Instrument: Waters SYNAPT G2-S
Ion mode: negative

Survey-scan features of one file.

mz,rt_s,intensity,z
684.815,551,2.9e2,-
191.020,551,2.4e2,-
824.803,556,2.7e2,-
298.247,556,2.7e2,-
266.151,559,6.0e2,-
435.204,559,4.2e2,-
682.808,559,3.2e2,-
464.877,559,2.5e2,-
187.007,564,7.8e2,-
510.879,564,5.7e2,-
614.818,564,4.0e2,-
428.832,564,2.7e2,-
672.684,564,2.6e2,-
338.760,567,1.3e3,-
102.957,567,1.1e3,-
478.847,567,8.9e2,-
184.916,567,6.6e2,-
782.743,567,6.0e2,-
157.012,567,5.9e2,-
834.758,567,5.7e2,-
176.895,567,5.5e2,-
416.805,567,4.7e2,-
218.855,567,4.3e2,-
368.797,567,3.9e2,-
160.935,567,3.8e2,-
692.546,567,3.0e2,-
272.820,567,2.9e2,-
394.890,567,2.8e2,-
101.924,567,2.7e2,-
784.746,567,2.3e2,-
118.927,572,1.3e3,-
358.846,572,1.1e3,-
217.854,572,8.8e2,-
484.872,572,8.0e2,-
100.926,572,7.5e2,-
588.901,572,6.8e2,-
257.847,572,6.7e2,-
195.905,572,6.5e2,-
546.835,572,5.5e2,-
384.772,572,5.1e2,-
348.817,572,4.6e2,-
183.013,572,4.6e2,-
196.904,572,4.1e2,-
479.118,572,4.1e2,-
177.903,572,3.8e2,-
452.758,572,3.8e2,-
520.746,572,3.5e2,-
346.816,572,3.4e2,-
772.717,572,3.2e2,-
604.706,572,3.2e2,-
704.726,572,3.2e2,-
207.898,572,3.1e2,-
656.722,572,3.1e2,-
604.793,572,3.0e2,-
824.728,572,2.9e2,-
762.670,572,2.9e2,-
810.684,572,2.6e2,-
196.870,572,2.6e2,-
300.811,576,8.7e2,-
377.272,576,8.4e2,1
407.186,576,7.9e2,-
646.767,576,7.0e2,-
236.841,576,6.4e2,-
378.753,576,5.9e2,-
332.844,576,5.6e2,-
500.850,576,5.4e2,-
264.856,576,5.1e2,-
656.884,576,5.0e2,-
814.688,576,4.3e2,-
484.792,576,3.9e2,-
154.947,576,3.8e2,-
552.779,576,3.6e2,-
578.867,576,3.3e2,-
572.760,576,3.0e2,-
596.839,576,2.9e2,-
301.811,576,2.8e2,-
285.842,576,2.4e2,-
732.817,576,2.3e2,-
372.814,576,2.2e2,-
444.890,576,2.1e2,-
434.189,576,2.0e2,-
239.836,579,1.5e3,-
410.860,579,1.4e3,1
199.851,579,1.2e3,-
562.808,579,8.9e2,-
290.859,579,7.9e2,-
284.841,579,6.6e2,-
630.794,579,5.9e2,-
296.795,579,4.7e2,-
214.859,579,4.4e2,-
500.764,579,4.4e2,-
698.780,579,4.4e2,-
594.756,579,3.8e2,-
468.817,579,3.7e2,-
138.910,579,3.5e2,-
353.201,579,3.5e2,-
840.690,579,2.8e2,-
504.772,579,2.6e2,-
750.795,579,2.3e2,-
584.722,579,2.1e2,-
406.852,579,1.9e2,-
494.820,584,9.9e2,-
578.780,584,9.5e2,-
510.792,584,8.3e2,-
756.816,584,7.2e2,-
307.823,584,6.5e2,-
730.730,584,6.1e2,-
374.904,584,5.4e2,-
442.893,584,5.4e2,-
400.735,584,5.1e2,-
662.829,584,4.9e2,-
468.724,584,4.7e2,-
240.835,584,4.6e2,-
599.378,584,4.6e2,-
620.767,584,4.6e2,-
678.718,584,4.5e2,-
814.777,584,4.5e2,-
254.809,584,4.4e2,-
526.757,584,4.4e2,-
746.698,584,4.3e2,-
416.885,584,4.3e2,-
125.929,584,3.7e2,-
170.944,584,3.5e2,-
411.240,584,3.2e2,-
756.733,584,2.7e2,-
474.765,584,2.6e2,-
684.746,584,2.5e2,-
704.638,584,2.4e2,-
484.697,584,2.2e2,-
594.843,588,6.2e2,-
662.740,588,5.9e2,-
272.883,588,5.4e2,-
678.702,588,4.7e2,-
698.788,588,4.0e2,-
778.729,588,4.0e2,-
680.801,588,3.6e2,-
348.898,588,3.0e2,-
758.817,588,2.7e2,-
588.736,588,2.7e2,-
308.823,588,2.6e2,-
740.679,588,2.0e2,-
280.830,588,1.8e2,-
374.810,593,1.3e3,1
416.878,593,1.3e3,-
426.833,593,9.9e2,1
568.823,593,8.1e2,-
400.831,593,4.3e2,-
840.706,593,4.0e2,-
694.778,593,3.9e2,-
406.748,593,3.8e2,-
304.828,593,2.9e2,-
764.762,593,2.4e2,-
672.695,593,2.4e2,-
128.035,593,1.8e2,-
145.924,596,1.3e3,-
442.805,596,9.0e2,-
578.785,596,7.0e2,-
322.797,596,5.7e2,-
788.685,596,4.4e2,-
202.858,596,4.2e2,-
490.804,596,2.8e2,-
806.735,596,2.4e2,-
240.813,596,1.8e2,-
101.934,601,1.3e3,-
201.859,601,1.2e3,-
114.934,601,9.4e2,-
142.928,601,7.6e2,-
198.864,601,7.4e2,-
594.749,601,6.4e2,-
714.756,601,6.4e2,-
390.786,601,6.4e2,-
236.961,601,5.9e2,-
223.841,601,5.8e2,-
798.720,601,5.8e2,-
184.864,601,5.7e2,-
380.824,601,4.8e2,-
458.776,601,4.4e2,-
542.735,601,3.5e2,-
740.837,601,3.1e2,-
696.766,601,3.0e2,-
239.067,601,2.6e2,-
474.740,601,2.6e2,-
392.877,601,2.5e2,-
349.887,601,2.4e2,-
417.872,601,2.2e2,-
748.705,601,2.0e2,-
348.888,604,1.1e3,-
652.774,604,4.6e2,-
266.880,604,3.5e2,-
458.769,604,3.3e2,-
202.882,604,2.5e2,-
774.793,604,2.0e2,-
539.043,608,9.0e2,-
307.158,608,6.2e2,-
574.771,608,2.5e2,-
303.199,608,2.2e2,-
526.764,613,5.6e2,-
516.816,613,3.3e2,-
128.959,613,2.8e2,-
816.689,613,2.2e2,-
642.748,613,2.1e2,-
315.181,616,1.1e3,-
212.911,616,1.1e3,-
736.753,616,4.2e2,-
334.921,616,3.5e2,-
610.721,616,3.5e2,-
706.801,616,2.4e2,-
684.728,616,1.9e2,-
281.899,616,1.8e2,-
538.881,616,1.7e2,-
328.810,621,9.0e2,1
584.794,621,6.2e2,-
788.770,621,6.1e2,-
308.916,621,4.3e2,-
694.771,621,3.9e2,-
804.730,621,2.8e2,-
146.927,621,2.5e2,-
748.785,621,2.4e2,-
309.152,621,1.6e2,-
815.675,621,1.5e2,-
343.212,624,9.2e2,-
238.814,624,5.7e2,-
596.841,624,2.4e2,-
448.820,624,2.3e2,-
772.791,629,7.9e2,-
720.772,629,6.3e2,-
830.749,629,3.9e2,-
638.820,629,2.1e2,-
569.825,629,1.8e2,-
333.925,629,1.7e2,-
348.885,633,1.3e3,-
145.931,633,4.0e2,-
405.193,633,3.0e2,-
101.924,633,2.9e2,-
422.817,633,2.3e2,-
212.000,633,2.3e2,-
724.874,633,2.1e2,-
600.763,633,2.0e2,-
350.892,633,1.8e2,-
764.761,633,1.7e2,-
250.964,633,1.5e2,-
433.060,636,4.5e2,-
405.064,636,3.1e2,-
296.890,636,1.6e2,-
365.140,641,6.4e2,-
356.163,641,4.3e2,-
184.916,641,2.3e2,-
132.868,641,2.0e2,-
330.810,641,1.8e2,-
166.956,641,1.7e2,-
114.949,644,1.9e2,-
567.073,649,6.6e2,1
628.798,649,1.6e2,-
371.243,652,4.2e2,-
294.180,652,2.3e2,-
555.216,652,1.7e2,-
265.949,652,1.5e2,-
246.037,657,2.1e2,-
553.869,657,1.3e2,-
567.077,661,6.4e2,-
129.929,661,2.9e2,-
840.790,661,2.3e2,-
526.768,661,1.8e2,-
212.911,664,1.2e3,-
762.757,664,3.0e2,-
224.999,664,2.9e2,-
272.884,664,2.1e2,-
714.761,664,1.8e2,-
432.860,669,3.6e2,-
822.711,669,2.8e2,-
510.795,669,2.6e2,-
448.814,669,2.1e2,-
721.793,669,1.1e2,-
383.315,672,9.2e2,-
516.805,672,4.2e2,-
746.696,672,2.2e2,-
754.730,672,1.9e2,-
689.830,672,1.9e2,-
318.951,672,1.7e2,-
141.924,677,9.0e2,-
142.928,677,6.1e2,-
584.811,677,3.1e2,-
385.187,677,2.5e2,-
653.793,677,1.7e2,-
487.226,677,1.6e2,-
724.876,677,1.4e2,-
416.883,680,1.3e3,-
442.805,680,4.5e2,-
622.840,680,4.0e2,-
642.754,680,3.4e2,-
360.976,680,2.0e2,-
444.935,680,1.6e2,-
102.939,680,1.6e2,-
167.032,680,1.1e2,-
239.067,685,2.1e2,-
333.938,685,1.9e2,-
179.054,685,1.5e2,-
752.735,685,1.2e2,-
644.754,685,1.2e2,-
652.783,689,8.7e2,-
510.880,689,4.0e2,-
690.824,689,1.4e2,-
411.219,692,5.5e2,-
668.757,692,5.0e2,-
778.733,692,4.2e2,-
448.828,692,3.3e2,-
407.187,692,2.3e2,-
512.920,692,1.7e2,-
686.743,692,1.3e2,-
280.898,697,7.5e2,-
307.823,697,2.1e2,-
820.709,700,3.1e2,-
826.806,700,1.8e2,-
814.765,700,1.4e2,-
804.726,705,3.8e2,-
324.889,705,2.8e2,-
537.892,705,2.7e2,-
810.682,705,2.4e2,-
338.858,705,2.2e2,-
213.037,705,2.2e2,-
757.820,705,2.1e2,-
567.070,705,2.1e2,-
646.856,705,1.7e2,-
172.958,705,1.5e2,-
312.170,708,4.2e2,-
752.718,708,3.1e2,-
670.757,708,2.0e2,-
392.873,708,1.9e2,-
244.974,708,1.7e2,-
691.536,713,9.5e2,1
840.776,713,6.9e2,-
774.790,713,5.0e2,-
664.827,713,2.7e2,-
144.046,713,1.6e2,-
616.759,713,1.6e2,-
265.875,713,1.3e2,-
694.780,717,4.1e2,-
418.882,717,3.2e2,-
181.977,717,2.9e2,-
654.785,717,2.4e2,-
422.821,717,1.9e2,-
754.733,717,1.8e2,-
165.979,720,5.5e2,-
764.764,720,4.2e2,-
476.836,720,3.6e2,-
600.783,720,3.1e2,-
376.947,720,3.0e2,-
294.183,720,2.8e2,-
374.820,720,2.6e2,-
417.898,720,1.4e2,-
600.766,725,3.7e2,-
128.035,725,3.2e2,-
494.819,725,2.6e2,-
658.728,725,1.8e2,-
292.987,728,4.5e2,-
250.145,728,2.7e2,-
366.872,728,2.3e2,-
576.776,728,2.1e2,-
800.801,728,2.0e2,-
244.976,728,1.7e2,-
736.740,733,5.1e2,-
510.886,733,3.7e2,-
469.900,733,3.2e2,-
224.999,733,3.0e2,-
364.874,733,2.9e2,-
712.744,733,2.7e2,-
180.924,733,2.7e2,-
722.773,737,3.9e2,-
196.025,737,2.3e2,-
205.937,737,2.0e2,-
821.711,737,1.8e2,-
724.875,737,1.7e2,-
280.909,741,5.3e2,-
558.797,741,5.0e2,-
237.944,741,4.9e2,-
490.813,741,3.4e2,-
453.395,741,3.3e2,-
602.781,741,2.4e2,-
569.843,741,2.4e2,-
228.903,741,1.6e2,-
348.884,745,6.8e2,-
805.621,745,4.5e2,-
355.160,745,4.4e2,-
668.771,745,3.9e2,-
798.718,745,2.7e2,-
265.951,745,2.6e2,-
730.729,745,2.4e2,-
492.362,745,2.0e2,-
569.368,745,1.6e2,-
382.236,748,4.1e2,-
841.792,748,3.1e2,-
796.707,748,2.6e2,-
605.875,748,2.0e2,-
814.690,748,1.9e2,-
431.196,748,1.4e2,-
432.858,753,5.3e2,-
842.775,753,4.4e2,-
594.754,753,1.9e2,-
233.154,753,1.8e2,-
580.912,753,1.5e2,-
